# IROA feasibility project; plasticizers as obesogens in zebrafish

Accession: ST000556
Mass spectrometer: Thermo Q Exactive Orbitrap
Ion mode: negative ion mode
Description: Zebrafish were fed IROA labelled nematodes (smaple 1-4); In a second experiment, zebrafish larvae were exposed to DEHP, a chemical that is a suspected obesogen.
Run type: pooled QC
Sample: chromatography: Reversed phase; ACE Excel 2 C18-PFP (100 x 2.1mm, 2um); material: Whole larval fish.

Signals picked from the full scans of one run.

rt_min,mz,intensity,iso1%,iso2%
6.70,187.014,7.0e4,9,-
6.70,265.030,6.6e4,-,-
6.70,186.077,7.3e4,-,-
6.71,147.066,1.7e5,8,-
6.71,92.007,7.8e4,-,-
6.71,218.997,7.1e4,-,-
6.72,137.036,1.0e5,-,-
6.73,159.066,7.8e4,-,-
6.74,144.066,2.9e5,6,-
6.74,327.095,9.5e4,17,-
6.74,225.087,1.3e5,11,-
6.75,143.071,2.0e5,8,-
6.75,365.136,1.1e5,19,-
6.76,92.025,1.2e5,-,-
6.76,315.084,7.8e4,-,-
6.76,329.088,1.0e5,13,-
6.76,296.124,8.2e4,15,-
6.77,227.996,4.8e5,11,5
6.77,233.013,3.3e5,9,4
6.79,168.030,6.5e4,-,-
6.79,212.020,1.3e5,12,-
6.81,131.071,3.2e5,7,-
6.81,243.084,7.2e4,-,-
6.82,92.025,1.2e5,-,-
6.82,284.088,1.2e5,12,-
6.83,187.108,1.1e5,9,-
6.84,218.997,1.7e5,9,-
6.84,269.028,7.5e4,-,-
6.84,287.008,2.3e5,10,-
6.84,215.009,1.1e5,-,-
6.84,293.025,9.5e4,15,-
6.84,193.027,6.6e4,-,-
6.85,337.091,6.5e4,16,-
6.85,96.969,2.8e5,-,-
6.85,218.049,1.2e5,-,-
6.85,239.103,8.8e4,-,-
6.85,231.135,8.8e4,18,-
6.86,297.999,1.5e5,14,-
6.86,150.055,8.2e4,-,-
6.87,123.020,9.3e4,-,-
